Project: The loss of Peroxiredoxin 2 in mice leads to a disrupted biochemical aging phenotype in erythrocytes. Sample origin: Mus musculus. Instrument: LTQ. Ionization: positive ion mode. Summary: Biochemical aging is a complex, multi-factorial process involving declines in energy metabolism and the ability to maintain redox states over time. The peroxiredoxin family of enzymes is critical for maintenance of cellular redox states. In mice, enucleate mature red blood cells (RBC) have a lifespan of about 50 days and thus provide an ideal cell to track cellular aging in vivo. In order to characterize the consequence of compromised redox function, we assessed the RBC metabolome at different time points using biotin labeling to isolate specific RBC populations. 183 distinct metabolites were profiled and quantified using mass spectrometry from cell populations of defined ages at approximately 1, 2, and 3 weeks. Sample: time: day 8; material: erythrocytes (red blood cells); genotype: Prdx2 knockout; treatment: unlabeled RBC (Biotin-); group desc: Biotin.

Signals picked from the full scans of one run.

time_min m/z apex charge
0.52 146.2 9.6e5 -
0.53 105.0 1.5e5 1
0.54 119.0 1.0e5 -
0.55 150.9 2.1e5 -
0.57 147.1 4.3e5 1
0.57 133.1 1.0e5 -
0.61 362.8 7.4e4 -
0.63 514.6 1.2e5 1
0.63 582.7 9.5e4 -
0.63 478.7 2.2e5 1
0.63 462.7 2.2e5 1
0.63 530.6 1.8e5 1
0.63 598.6 1.8e5 -
0.63 378.8 1.7e5 1
0.63 750.5 1.4e5 1
0.63 666.6 1.1e5 1
0.63 562.6 1.1e5 1
0.63 834.4 9.2e4 1
0.63 766.5 9.1e4 1
0.63 818.5 7.9e4 1
0.63 734.6 7.8e4 -
0.64 107.0 9.8e5 1
0.64 190.8 7.0e5 1
0.64 159.0 4.0e5 -
0.64 122.9 3.8e5 -
0.64 326.7 3.5e5 1
0.64 258.9 3.4e5 1
0.64 310.8 3.3e5 1
0.64 152.9 2.9e5 1
0.64 168.9 2.9e5 -
0.64 394.7 2.3e5 -
0.64 614.6 1.9e5 1
0.64 342.7 1.8e5 1
0.64 294.8 1.8e5 1
0.64 546.6 1.7e5 1
0.64 410.7 1.6e5 -
0.64 446.8 1.5e5 1
0.64 682.6 1.5e5 1
0.64 274.9 1.5e5 -
0.64 698.5 1.4e5 -
0.64 630.5 1.4e5 -
0.64 206.9 1.3e5 1
0.64 494.6 9.5e4 1
0.64 646.6 8.1e4 1
0.64 189.2 1.8e6 -
0.64 242.9 4.7e5 1
0.64 227.0 3.3e5 -
0.64 137.0 1.2e5 -
0.64 211.2 1.0e5 -
0.64 279.0 7.6e4 -
0.65 175.0 8.5e5 1
0.65 300.8 9.3e4 1
0.65 552.5 8.1e4 -
0.66 104.1 7.8e6 1
0.66 156.0 7.6e4 -
0.66 134.1 2.4e5 -
0.66 126.1 7.6e4 -
0.67 147.1 3.9e5 -
0.67 99.2 1.1e5 -
0.67 131.0 8.7e4 -
0.67 117.0 7.8e4 -
0.68 210.1 3.5e5 -
0.68 226.1 1.9e5 -
0.68 184.1 8.8e4 -
0.68 285.9 1.2e6 1
0.68 205.1 7.1e5 1
0.68 339.1 1.7e5 1
0.68 356.1 1.5e5 -
0.68 397.0 1.2e5 1
0.68 472.7 9.3e4 1
0.69 162.1 2.1e6 1
0.69 170.0 7.4e5 1
0.69 356.9 3.8e5 1
0.69 148.1 3.8e5 1
0.69 202.0 2.8e5 -
0.69 152.1 2.4e5 -
0.69 374.8 1.9e5 1
0.69 219.9 1.1e5 1
0.69 188.0 1.1e5 -
0.69 204.2 1.0e5 -
0.69 374.0 9.7e4 -
0.69 201.2 8.4e4 -
0.69 187.2 7.6e4 -
0.69 118.1 1.4e6 1
0.69 151.1 8.6e4 -
0.69 193.1 8.6e4 -
0.70 176.1 1.3e5 1
0.72 279.0 7.4e4 1
0.73 146.1 9.5e5 -
0.74 132.1 3.7e5 -
0.76 116.1 6.8e5 -
0.79 230.1 9.3e5 1
0.79 457.1 2.0e5 1
0.79 459.1 1.2e5 1
0.84 430.9 7.2e4 1
0.90 160.1 2.1e6 1
0.92 248.1 7.3e4 1
0.96 428.0 7.8e4 1
0.97 118.1 3.0e5 -
1.00 219.1 1.0e5 1
1.05 204.1 7.6e6 1
1.09 170.0 8.9e6 1
1.09 338.8 3.0e5 1
1.10 348.1 1.2e6 1
1.10 694.7 1.1e5 1
1.12 303.8 1.5e5 -
1.13 153.1 2.8e7 1
1.13 304.7 6.3e5 1
1.13 338.0 6.2e5 1
1.14 150.1 5.9e5 -
1.14 151.2 1.3e5 -
1.15 229.2 7.5e4 1
1.16 922.8 2.4e5 1
1.16 308.1 1.7e7 1
1.16 614.8 1.3e6 1
1.17 123.1 4.4e6 1
1.18 137.1 2.8e5 -
1.24 664.0 8.1e5 1
1.24 404.1 7.8e4 1
1.25 262.1 2.8e5 1
1.25 248.1 1.3e5 1
1.26 210.0 8.3e4 1
1.27 202.1 1.6e5 1
1.30 124.1 1.3e6 1
1.30 107.1 3.5e5 1
1.30 129.1 1.0e5 -
1.31 138.9 2.1e5 -
1.32 130.1 2.7e5 1
1.32 147.0 2.5e5 -
1.32 248.2 7.3e4 1
1.33 148.1 1.5e5 -
1.34 186.1 8.1e6 1
1.34 370.9 9.9e4 1
1.34 704.9 8.9e4 -
1.34 705.9 8.4e4 -
1.35 307.2 1.6e7 1
1.35 613.2 7.6e6 1
1.35 185.2 4.6e5 -
1.35 918.9 2.3e5 -
1.36 182.1 2.2e5 1
1.41 238.1 9.2e4 1
1.42 218.1 1.3e6 1
1.44 322.1 1.1e5 1
1.46 132.1 6.8e5 1
1.48 177.0 1.2e5 -
1.50 268.2 2.1e5 -
1.50 138.2 8.6e4 -
1.51 135.1 3.8e7 1
1.51 268.9 1.3e6 1
1.51 195.0 8.2e4 -
1.52 132.1 9.3e5 1
1.53 262.2 1.1e5 1
1.54 126.1 1.9e5 1
1.61 169.1 1.0e5 -
1.62 124.1 1.0e5 -
1.63 152.1 1.3e5 -
1.65 182.0 1.2e5 -
1.67 168.1 1.1e5 -
1.68 100.1 8.9e4 -
1.70 191.1 7.2e4 -
1.79 191.1 1.1e5 1
1.84 232.2 1.6e5 1
1.86 174.1 2.2e7 1
1.86 347.0 7.5e5 1
1.86 195.9 1.3e5 -
1.87 346.0 9.2e4 -
1.87 172.2 8.8e4 -
1.89 166.1 6.5e5 1
1.91 100.1 8.0e4 -
1.98 212.0 1.3e5 -
1.99 226.0 2.0e5 1
1.99 231.1 8.4e4 -
2.05 220.1 2.6e5 1
2.09 205.1 1.0e5 -
2.22 419.0 1.2e6 1
2.22 210.1 1.2e7 1
2.22 418.1 2.7e5 -
2.25 205.1 1.9e5 -
2.25 298.1 1.3e5 1
2.27 316.2 1.2e5 1
2.27 256.0 7.7e4 1
2.27 270.0 2.3e5 1
2.28 130.2 1.0e6 1
2.30 240.0 9.3e4 1
2.40 445.1 9.3e4 1
2.45 445.1 9.5e4 1
2.49 114.1 4.2e5 1
2.50 314.1 2.0e5 1
2.58 197.0 1.6e5 -
2.60 169.1 4.3e5 -
2.60 170.1 1.2e5 -
2.60 191.1 1.0e5 -
2.60 261.1 7.8e4 1
2.61 168.1 1.0e5 -
2.62 368.7 2.4e6 1
2.62 605.9 7.8e4 1
2.63 185.1 9.3e6 1
2.63 201.9 2.6e6 1
2.63 368.8 2.2e6 1
2.63 201.2 7.2e5 -
2.63 368.1 6.5e5 -
2.63 385.5 5.6e5 -
2.63 207.1 4.4e5 1
2.63 390.9 3.9e5 1
2.63 390.2 1.3e5 -
2.63 384.1 7.7e4 -
2.64 457.1 8.2e4 -
2.68 344.1 8.4e4 1
2.69 195.9 9.8e4 -
2.69 358.1 1.9e5 1
2.74 200.0 4.7e7 1
2.74 398.7 1.1e6 1
2.74 400.7 7.8e5 1
2.74 259.8 7.5e4 -
2.79 430.2 8.6e4 1
2.80 395.0 1.3e5 -
2.80 186.1 7.7e4 -
2.85 388.1 8.7e4 1
2.86 402.2 1.3e5 1
2.87 166.0 7.7e4 -
2.95 244.0 9.4e6 1
2.95 246.0 8.7e6 1
2.95 488.7 2.2e5 -
2.95 490.7 1.2e5 1
2.96 260.2 3.0e5 1
2.96 486.6 1.1e5 -
2.96 490.5 1.1e5 1
2.99 432.2 8.7e4 1
3.00 197.0 8.8e4 -
3.00 195.9 1.4e5 -
3.00 446.1 1.1e5 1
3.08 182.2 1.2e5 -
3.10 299.1 8.3e5 1
3.13 490.2 7.4e4 1
3.18 234.0 8.1e6 1
3.18 454.9 5.7e5 1
3.18 239.1 4.2e5 1
3.18 449.5 3.9e5 1
3.18 275.9 1.2e5 1
3.18 217.1 1.9e6 1
3.24 442.1 9.4e4 1
3.25 124.1 8.8e4 -
3.26 327.1 3.6e5 1
3.41 151.1 1.2e6 1
3.41 173.0 9.2e4 -
3.41 150.2 1.2e5 -
3.55 204.1 5.6e5 1
3.55 182.1 2.0e6 1
3.55 360.7 2.4e5 -
3.55 361.8 1.2e5 -
3.55 383.9 1.0e5 1
3.55 594.9 7.8e4 -
3.56 198.0 2.2e7 1
3.56 181.1 7.0e6 -
3.56 203.0 1.7e6 -
3.56 180.2 8.9e5 -
3.56 377.6 6.4e5 1
3.56 135.2 5.1e5 -
3.56 382.8 1.7e5 -
3.56 579.1 1.2e5 -
3.56 136.2 1.2e5 -
3.56 239.9 1.0e5 -
3.56 445.9 1.0e5 -
3.56 376.7 9.8e4 -
3.56 580.1 9.3e4 1
3.56 423.1 7.9e4 -
3.57 202.1 2.0e5 -
3.64 173.0 1.2e5 -
3.64 190.0 8.5e4 -
3.71 124.1 8.6e4 -
3.77 316.0 9.3e4 1
3.79 150.1 1.1e5 -
3.91 361.1 9.8e4 1
3.92 206.1 1.3e5 -
3.93 288.2 3.6e6 1
3.97 186.1 9.3e4 -
4.08 478.3 9.1e4 1
4.18 212.0 2.0e6 1
4.18 195.1 3.9e5 -
4.18 217.1 1.3e5 -
4.18 254.0 9.7e4 -
4.18 194.2 7.5e4 -
4.19 211.4 2.6e5 -
4.21 278.2 1.2e7 1
4.21 590.9 1.4e5 1
4.27 666.2 2.2e5 1
4.30 302.2 1.0e5 1
4.33 314.2 1.1e5 1
4.46 426.1 7.5e4 1
4.53 394.2 1.1e5 -
4.57 225.9 1.2e6 -
4.57 227.0 3.7e5 1
4.57 209.1 1.5e5 -
4.57 268.0 1.2e5 -
4.58 231.1 1.1e5 -
4.58 208.4 7.3e4 -
4.59 316.2 4.5e5 1
4.59 390.0 2.6e5 -
4.59 389.1 1.7e5 -
4.59 391.0 1.3e5 1
4.59 388.1 1.1e5 -
4.60 514.1 6.3e5 1
4.62 332.0 1.8e5 -
4.62 333.0 1.3e5 1
4.63 331.0 2.4e5 -
4.63 314.1 8.9e4 -
4.65 615.2 6.2e5 1
4.68 223.0 3.6e5 1
4.70 558.8 9.2e4 1
4.71 567.8 1.3e5 1
4.71 705.2 8.0e4 1
4.72 576.6 1.4e5 1
4.72 585.4 1.5e5 -
4.72 440.2 9.2e4 -
4.73 586.3 1.1e5 1
4.73 727.1 8.3e4 -
4.74 594.2 2.4e5 1
4.74 603.1 2.4e5 1
4.75 484.2 1.2e5 1
4.75 611.8 3.9e5 1
4.75 602.9 1.5e5 -
4.75 760.2 1.1e5 1
4.75 608.3 7.5e4 1
4.76 620.6 4.1e5 1
4.76 771.0 7.4e4 1
4.77 629.4 3.2e5 -
4.77 630.2 2.1e5 1
4.77 782.3 1.1e5 1
4.77 634.8 9.6e4 -
4.77 528.3 9.6e4 1
4.77 626.0 7.7e4 1
4.77 527.6 7.3e4 -
4.77 638.2 4.1e5 1
4.77 793.2 1.4e5 -
4.77 535.5 1.2e5 1
4.78 647.1 4.2e5 -
4.78 648.0 2.9e5 1
4.78 542.3 2.1e5 -
4.78 543.1 1.5e5 -
4.78 643.6 1.2e5 -
4.78 188.1 1.0e5 -
4.78 636.6 7.9e4 -
4.78 804.0 7.7e4 -
4.79 655.9 4.3e5 1
4.79 815.2 1.8e5 1
4.79 550.7 1.6e5 1
4.79 652.4 1.3e5 1
4.79 158.2 1.2e5 -
4.79 171.2 1.1e5 -
4.79 664.8 5.8e5 1
4.79 564.2 4.8e5 1
4.79 556.9 4.2e5 1
4.79 837.2 2.2e5 1
4.79 670.1 1.5e5 -
4.79 661.2 1.4e5 1
4.79 675.2 7.5e4 1
4.79 663.2 7.5e4 -
4.80 682.2 3.9e5 1
4.80 679.0 1.6e5 1
4.80 848.3 1.4e5 1
4.80 561.6 8.4e4 -
4.80 579.0 6.3e5 -
4.80 691.1 5.1e5 1
4.80 684.0 1.8e5 1
4.80 859.2 1.6e5 -
4.80 688.0 1.4e5 1
4.80 244.2 1.2e5 -
4.80 568.8 1.1e5 1
4.80 680.8 7.5e4 -
4.81 616.2 2.7e6 1
4.81 699.9 5.3e5 1
4.81 587.0 4.4e5 1
4.81 586.1 3.7e5 -
4.81 572.1 2.8e5 1
4.81 870.3 2.1e5 -
4.81 614.2 2.0e5 -
4.81 693.1 1.9e5 1
4.81 696.3 1.7e5 -
4.81 583.6 1.5e5 -
4.81 590.8 1.3e5 -
4.81 580.5 1.3e5 1
4.81 646.1 1.3e5 -
4.81 576.2 1.1e5 -
4.81 689.6 1.0e5 -
4.81 698.1 9.5e4 -
4.82 601.0 5.5e5 -
4.82 593.6 5.2e5 -
4.82 717.5 4.9e5 1
4.82 709.8 2.7e5 1
4.82 701.8 1.7e5 1
4.82 256.0 1.6e5 1
4.82 881.3 1.4e5 1
4.82 595.6 1.4e5 -
4.82 605.2 1.2e5 -
4.82 598.0 1.1e5 -
4.82 448.1 1.1e5 1
4.82 713.9 1.0e5 -
4.82 592.3 8.4e4 -
4.82 712.3 7.5e4 -
4.82 608.3 6.7e5 1
